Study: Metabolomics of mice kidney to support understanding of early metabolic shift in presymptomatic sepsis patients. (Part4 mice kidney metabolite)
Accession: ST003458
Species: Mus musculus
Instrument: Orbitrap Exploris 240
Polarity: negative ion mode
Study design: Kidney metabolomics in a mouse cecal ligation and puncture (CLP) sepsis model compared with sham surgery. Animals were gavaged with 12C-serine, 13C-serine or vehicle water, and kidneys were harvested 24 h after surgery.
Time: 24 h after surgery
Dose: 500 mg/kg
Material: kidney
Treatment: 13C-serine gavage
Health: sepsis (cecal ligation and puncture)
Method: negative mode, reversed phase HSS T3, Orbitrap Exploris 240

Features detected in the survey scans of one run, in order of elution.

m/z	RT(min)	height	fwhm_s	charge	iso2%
141.936	1.34	1.9e5	5	-	-
186.934	1.34	1.9e5	4	-	-
175.072	1.34	1.9e5	4	-	-
233.929	1.34	1.9e5	5	-	-
233.078	1.34	1.8e5	6	-	-
361.011	1.34	1.7e5	3	-	-
224.804	1.34	1.5e5	4	-	-
325.950	1.34	1.3e5	2	-	-
201.071	1.34	1.2e5	4	-	-
284.918	1.34	1.1e5	4	-	-
226.801	1.34	1.1e5	4	-	-
203.074	1.34	7.7e4	4	-	-
253.009	1.34	7.3e4	3	-	-
219.081	1.34	6.2e4	2	-	-
246.949	1.34	6.1e4	3	-	-
560.141	1.34	5.5e4	3	-	-
129.019	1.34	5.4e4	5	-	-
423.963	1.35	3.2e5	4	-	-
175.942	1.35	2.7e5	5	-	-
609.993	1.35	2.5e5	3	-	-
267.945	1.35	2.4e5	3	-	-
282.921	1.35	1.8e5	4	-	-
189.940	1.35	1.5e5	5	-	-
581.040	1.35	1.3e5	4	-	-
377.049	1.35	1.0e5	3	-	-
303.921	1.35	1.0e5	3	-	-
142.944	1.35	1.0e5	4	-	-
126.905	1.35	9.3e4	5	-	-
90.028	1.35	4.7e4	9	-	-
102.949	1.36	2.9e5	17	-	-
257.063	1.36	2.4e5	3	-	-
283.939	1.36	2.1e5	5	-	-
317.147	1.36	2.0e5	3	-	-
152.986	1.36	1.9e5	3	-	-
349.857	1.36	1.3e5	3	-	-
313.881	1.36	1.1e5	5	-	-
152.002	1.36	9.5e4	3	-	-
387.986	1.36	9.1e4	5	-	-
274.152	1.36	8.0e4	5	-	-
138.860	1.36	7.3e4	5	-	-
395.010	1.36	5.9e4	4	-	-
289.116	1.38	2.5e5	3	-	-
157.037	1.38	2.3e5	3	-	-
310.895	1.38	2.0e5	3	-	-
118.993	1.38	1.9e5	22	-	-
283.078	1.38	1.9e5	5	-	-
300.040	1.38	1.8e5	3	-	-
272.054	1.38	1.2e5	3	-	-
312.893	1.38	1.1e5	3	-	-
202.084	1.38	1.0e5	3	-	-
288.131	1.38	8.1e4	2	-	-
254.986	1.38	7.3e4	5	-	-
307.892	1.38	6.9e4	5	-	-
271.105	1.38	4.5e4	3	-	-
117.019	1.39	5.0e4	3	-	-
217.048	1.39	4.9e4	3	-	-
350.070	1.39	4.7e4	2	-	-
249.079	1.39	4.1e4	2	-	-
152.120	1.40	2.8e5	3	-	-
145.062	1.40	2.8e5	3	-	-
105.019	1.40	1.7e5	3	-	-
273.121	1.40	1.4e5	3	-	-
313.953	1.40	1.2e5	3	-	-
246.110	1.41	1.9e5	3	-	-
263.002	1.41	1.8e5	3	-	-
184.986	1.41	1.5e5	3	-	-
315.950	1.41	8.5e4	3	-	-
186.983	1.41	6.3e4	3	-	-
166.975	1.41	6.0e4	3	-	-
158.847	1.41	5.3e4	6	-	-
217.902	1.41	5.0e4	4	-	-
179.928	1.41	4.9e4	4	-	-
164.836	1.42	2.9e5	5	-	-
339.838	1.42	8.4e4	6	-	-
215.905	1.42	7.0e4	4	-	-
185.845	1.42	6.3e4	5	-	-
128.878	1.42	5.5e4	4	-	-
136.910	1.42	4.8e4	4	-	-
205.840	1.43	3.2e5	3	-	-
199.805	1.43	3.1e5	3	-	-
233.078	1.43	2.6e5	4	1	-
255.822	1.43	2.6e5	3	-	-
257.819	1.43	2.3e5	3	-	-
219.846	1.43	1.9e5	3	-	-
227.895	1.43	1.8e5	3	-	-
247.963	1.43	1.7e5	5	-	-
277.904	1.43	1.5e5	3	-	-
163.847	1.43	1.4e5	3	-	-
170.833	1.43	1.3e5	3	-	-
221.843	1.43	1.3e5	3	-	-
161.850	1.43	1.2e5	3	-	-
197.902	1.43	1.2e5	3	-	-
137.899	1.43	1.1e5	3	-	-
271.915	1.43	1.0e5	6	-	-
209.834	1.43	1.0e5	3	-	-
219.863	1.43	9.7e4	3	-	-
183.848	1.43	9.5e4	5	-	-
259.816	1.43	8.6e4	3	-	-
126.881	1.43	8.2e4	5	-	-
168.836	1.43	7.9e4	4	-	-
187.861	1.43	6.9e4	5	-	-
172.830	1.43	6.8e4	4	-	-
229.874	1.43	6.8e4	5	-	-
170.871	1.43	6.4e4	5	-	-
201.802	1.43	5.7e4	3	-	-
213.889	1.43	5.6e4	3	-	-
296.917	1.43	5.4e4	3	-	-
129.867	1.43	5.3e4	5	-	-
189.858	1.43	5.0e4	5	-	-
165.844	1.43	4.6e4	3	-	-
123.902	1.43	4.4e4	4	-	-
199.899	1.43	4.4e4	5	-	-
147.030	1.44	4.6e4	4	-	-
302.147	1.45	1.6e5	3	1	-
133.992	1.45	9.3e4	3	-	-
185.057	1.45	9.1e4	5	-	-
406.112	1.47	1.9e5	3	1	-
203.067	1.47	1.9e5	3	-	-
352.997	1.47	8.6e4	3	-	-
142.051	1.47	8.1e4	3	-	-
179.056	1.47	6.7e4	3	-	-
289.141	1.47	6.2e4	3	-	-
319.000	1.47	4.3e4	7	-	-
283.078	1.48	3.1e5	3	1	-
259.986	1.48	3.0e5	4	1	8
370.047	1.48	2.7e5	3	-	-
374.042	1.48	2.4e5	3	-	-
324.094	1.48	2.3e5	3	-	-
119.035	1.48	2.1e5	4	-	-
417.917	1.48	2.0e5	4	1	-
214.989	1.48	1.9e5	3	-	-
266.088	1.48	1.9e5	3	-	-
162.982	1.48	1.9e5	22	-	-
388.058	1.48	1.9e5	3	-	-
284.047	1.48	1.8e5	3	-	-
103.004	1.48	1.5e5	3	-	-
329.044	1.48	1.5e5	3	-	-
486.975	1.48	1.3e5	3	-	-
345.088	1.48	1.3e5	3	-	-
274.105	1.48	1.1e5	3	-	-
143.952	1.48	1.1e5	3	-	-
101.024	1.48	1.1e5	5	-	-
249.958	1.48	1.1e5	4	-	-
300.990	1.48	1.0e5	3	-	-
384.073	1.48	8.9e4	3	-	-
267.994	1.48	8.8e4	4	-	-
308.971	1.48	8.6e4	5	-	-
416.053	1.48	7.8e4	3	-	-
241.926	1.48	7.5e4	4	-	-
260.089	1.48	7.2e4	3	-	-
318.008	1.48	7.0e4	3	-	-
186.934	1.48	6.8e4	3	-	-
88.040	1.48	6.7e4	3	-	-
278.088	1.48	6.5e4	5	-	-
204.960	1.48	6.1e4	3	-	-
331.045	1.48	5.9e4	3	-	-
215.997	1.48	5.6e4	3	-	-
442.029	1.48	4.4e4	3	-	-
237.062	1.49	8.1e4	3	-	-
317.020	1.49	8.0e4	4	-	-
195.051	1.50	3.2e5	4	1	-
187.019	1.50	2.2e5	3	-	-
131.035	1.50	1.5e5	3	-	-
263.038	1.50	1.4e5	4	1	-
296.917	1.51	3.1e5	2	-	-
110.958	1.51	2.8e5	3	-	-
277.904	1.51	2.6e5	3	-	-
309.887	1.51	1.8e5	3	-	-
183.879	1.51	1.7e5	3	-	-
271.915	1.51	1.5e5	3	-	-
71.014	1.51	1.5e5	3	-	-
311.884	1.51	1.4e5	3	-	-
283.939	1.51	1.2e5	3	-	-
344.947	1.51	1.1e5	7	-	-
219.009	1.51	9.4e4	3	-	-
260.940	1.51	8.5e4	3	-	-
231.968	1.51	7.8e4	3	-	-
235.937	1.51	6.8e4	3	-	-
346.944	1.51	6.8e4	8	-	-
307.084	1.51	5.1e4	3	-	-
380.924	1.51	4.6e4	3	-	-
171.947	1.51	4.6e4	8	-	-
289.973	1.51	4.1e4	2	-	-
183.848	1.52	1.4e5	3	-	-
178.880	1.52	1.1e5	5	-	-
159.869	1.52	9.8e4	5	-	-
218.817	1.52	5.0e4	13	-	-
195.811	1.53	2.9e5	3	-	-
289.923	1.53	2.2e5	3	-	-
199.805	1.53	1.6e5	3	-	-
161.850	1.53	1.5e5	3	-	-
163.847	1.53	1.4e5	3	-	-
221.843	1.53	1.2e5	3	-	-
271.105	1.53	9.9e4	3	-	-
220.814	1.53	4.9e4	4	-	-
116.929	1.55	3.2e5	29	-	-
153.982	1.55	2.9e5	2	-	-
297.955	1.55	2.1e5	2	-	-
144.923	1.55	2.1e5	3	-	-
173.926	1.55	1.7e5	3	-	-
85.947	1.55	1.5e5	3	-	-
119.908	1.55	1.2e5	3	-	-
115.921	1.55	9.4e4	5	-	-
302.055	1.55	6.7e4	3	-	-
274.985	1.55	6.3e4	3	-	-
99.926	1.55	5.5e4	4	-	-
158.939	1.55	5.3e4	3	-	-
114.949	1.55	4.1e4	3	-	-
272.027	1.56	1.9e5	3	-	-
277.976	1.56	1.7e5	3	-	-
261.073	1.56	1.6e5	2	-	-
288.005	1.56	1.6e5	2	-	-
191.020	1.56	1.5e5	3	-	-
159.077	1.56	1.5e5	3	-	-
243.062	1.56	1.5e5	2	-	-
170.941	1.56	1.4e5	43	-	-
199.072	1.56	1.3e5	2	-	-
257.126	1.56	1.2e5	2	-	-
157.931	1.56	1.0e5	3	-	-
185.057	1.56	1.0e5	3	-	-
290.099	1.56	9.6e4	2	-	-
260.089	1.56	9.4e4	3	-	-
343.995	1.56	8.6e4	26	-	-
219.099	1.56	8.1e4	3	-	-
336.092	1.56	7.5e4	3	-	-
229.987	1.56	7.2e4	4	-	-
154.947	1.56	7.1e4	51	-	-
253.050	1.56	6.6e4	3	-	-
345.214	1.56	6.2e4	2	-	-
277.936	1.56	5.9e4	3	-	-
258.075	1.56	5.6e4	3	-	-
162.893	1.56	5.4e4	5	-	-
128.035	1.56	5.2e4	3	-	-
222.098	1.56	4.4e4	3	-	-
205.035	1.56	4.4e4	5	-	-
200.933	1.56	4.3e4	25	-	-
315.950	1.56	4.2e4	4	-	-
173.009	1.57	2.9e5	3	-	-
99.009	1.57	2.2e5	3	-	-
287.002	1.57	1.3e5	3	-	-
129.019	1.57	1.1e5	3	-	-
254.015	1.57	8.9e4	3	-	-
111.009	1.57	8.5e4	3	-	-
355.009	1.57	7.7e4	3	-	-
315.915	1.57	7.5e4	2	-	-
102.934	1.57	6.7e4	7	-	-
196.941	1.57	4.2e4	41	-	-
229.048	1.57	4.1e4	3	-	-
315.885	1.58	1.7e5	3	-	-
317.882	1.58	1.1e5	4	-	-
290.088	1.58	8.4e4	3	-	-
279.908	1.58	6.7e4	3	-	-
271.895	1.58	6.1e4	4	-	-
325.913	1.58	5.1e4	3	-	-
281.924	1.58	5.1e4	4	-	-
273.892	1.58	4.5e4	4	-	-
289.937	1.58	4.4e4	3	-	-
164.836	1.59	1.8e5	6	-	-
185.845	1.59	7.9e4	6	-	-
253.131	1.59	7.1e4	3	-	-
168.836	1.59	5.7e4	19	-	-
189.858	1.59	5.2e4	9	-	-
172.830	1.59	5.0e4	17	-	-
221.902	1.60	3.0e5	3	-	-
257.879	1.60	1.9e5	3	-	-
259.876	1.60	1.1e5	3	-	-
339.838	1.60	9.9e4	6	1	34
215.937	1.60	6.0e4	3	-	-
222.910	1.60	6.0e4	3	-	-
159.011	1.60	4.6e4	3	-	-
125.018	1.61	1.5e5	3	-	-
177.913	1.61	9.1e4	3	-	-
119.035	1.61	5.7e4	3	-	-
207.051	1.62	8.8e4	4	-	-
387.114	1.62	8.5e4	4	-	-
228.081	1.62	8.2e4	3	-	-
187.861	1.62	7.9e4	9	-	-
256.955	1.62	7.1e4	16	-	-
238.858	1.62	6.5e4	8	-	-
341.109	1.62	5.7e4	4	-	-
455.102	1.62	5.5e4	3	-	-
331.916	1.62	5.3e4	3	-	-
377.086	1.62	5.1e4	3	-	-
275.088	1.64	3.1e5	4	1	-
219.845	1.64	2.5e5	15	-	-
170.833	1.64	8.3e4	15	-	-
197.808	1.65	3.0e5	14	-	-
195.811	1.65	2.4e5	14	-	-
257.819	1.65	2.0e5	14	-	-
255.822	1.65	1.9e5	14	-	-
199.805	1.65	1.2e5	14	-	-
221.939	1.65	9.1e4	4	-	-
259.816	1.65	7.2e4	14	-	-
267.944	1.65	6.8e4	5	-	-
209.834	1.66	2.1e5	11	-	-
230.843	1.66	5.7e4	11	-	-
287.926	1.67	8.1e4	4	-	-
289.923	1.67	6.2e4	4	-	-
251.949	1.67	4.5e4	4	-	-
317.937	1.68	1.0e5	4	-	-
319.934	1.68	6.7e4	4	-	-
265.851	1.68	5.6e4	15	-	-
165.844	1.70	8.2e4	11	-	-
119.908	1.70	7.1e4	8	-	-
157.863	1.70	5.2e4	11	-	-
301.152	1.70	4.7e4	4	-	-
102.934	1.71	7.0e4	13	-	-
270.911	1.72	9.8e4	4	-	-
146.046	1.72	8.7e4	5	-	-
272.908	1.72	6.1e4	4	-	-
280.940	1.73	4.3e4	4	-	-
163.847	1.75	2.6e5	11	-	-
221.842	1.75	1.6e5	15	-	-
199.899	1.75	1.5e5	11	-	-
145.014	1.75	5.7e4	6	-	-
145.881	1.75	5.0e4	11	-	-
101.024	1.75	4.4e4	9	-	-
269.879	1.75	4.3e4	6	-	-
161.850	1.76	2.5e5	11	-	-
153.913	1.76	1.2e5	11	-	-
189.871	1.76	1.1e5	11	-	-
148.879	1.76	1.0e5	12	-	-
213.873	1.76	9.3e4	11	-	-
283.856	1.76	9.2e4	11	-	-
265.890	1.76	9.1e4	11	-	-
133.907	1.76	9.1e4	11	-	-
248.904	1.76	8.7e4	11	-	-
91.912	1.76	8.1e4	11	-	-
143.884	1.76	7.9e4	11	-	-
231.871	1.76	6.2e4	12	-	-
252.916	1.76	5.8e4	10	-	-
279.908	1.76	4.7e4	6	-	-
240.872	1.76	4.5e4	11	-	-
289.936	1.76	4.4e4	4	-	-
155.910	1.76	4.4e4	11	-	-
102.949	1.77	2.9e5	82	-	-
229.874	1.77	1.8e5	13	-	-
163.941	1.77	1.6e5	12	-	-
136.863	1.77	1.4e5	9	-	-
180.900	1.77	1.2e5	12	-	-
239.903	1.77	1.1e5	13	-	-
136.910	1.77	1.1e5	27	-	-
170.871	1.77	1.1e5	31	-	-
307.856	1.77	1.0e5	11	-	-
511.793	1.77	1.0e5	11	1	8
336.859	1.77	9.7e4	12	-	-
465.787	1.77	9.3e4	11	1	14
172.868	1.77	7.6e4	30	-	-
128.878	1.77	7.5e4	30	-	-
344.866	1.77	4.9e4	13	-	-
494.790	1.77	4.5e4	13	-	-
338.859	1.77	4.3e4	11	-	-
182.897	1.77	4.3e4	12	-	-
230.115	1.79	2.3e5	4	-	-
219.863	1.79	1.8e5	11	-	-
187.874	1.79	1.6e5	11	-	-
123.902	1.79	1.5e5	27	-	-
238.875	1.79	1.4e5	11	-	-
223.902	1.79	1.2e5	11	-	-
179.936	1.79	1.2e5	12	-	-
173.926	1.79	1.0e5	11	-	-
293.885	1.79	9.9e4	11	-	-
228.846	1.79	9.9e4	11	-	-
123.878	1.79	9.3e4	11	-	-
275.919	1.79	7.9e4	11	-	-
303.913	1.79	7.2e4	11	-	-
210.879	1.79	5.8e4	11	-	-
169.907	1.79	5.6e4	11	-	-
220.909	1.79	5.3e4	11	-	-
226.900	1.79	5.3e4	11	-	-
352.853	1.79	4.8e4	11	-	-
285.853	1.79	4.6e4	11	-	-
126.874	1.79	4.1e4	11	-	-
254.982	1.80	2.2e5	3	-	-
101.941	1.80	1.4e5	27	-	-
146.931	1.80	4.4e4	24	-	-
358.209	1.80	4.2e4	3	-	-
160.893	1.80	4.2e4	26	-	-
227.115	1.82	3.2e5	3	1	-
227.104	1.82	4.7e4	3	-	-
133.014	1.83	1.1e5	3	-	-
188.941	1.83	1.1e5	10	1	-
251.115	1.83	6.4e4	3	-	-
232.041	1.83	6.1e4	3	-	-
407.932	1.83	4.6e4	3	-	-
330.072	1.84	2.8e5	3	-	-
251.973	1.84	2.7e5	3	-	-
349.119	1.84	2.1e5	3	-	-
517.134	1.84	1.8e5	3	-	-
286.062	1.84	1.6e5	3	-	-
373.927	1.84	1.5e5	4	1	-
241.945	1.84	1.3e5	3	-	-
324.036	1.84	1.2e5	3	-	-
278.049	1.84	1.2e5	3	-	-
653.939	1.84	1.1e5	3	1	-
491.006	1.84	1.1e5	3	-	-
242.015	1.84	1.1e5	3	-	-
303.005	1.84	1.1e5	3	-	-
103.920	1.84	1.0e5	6	-	-
198.994	1.84	1.0e5	3	-	-
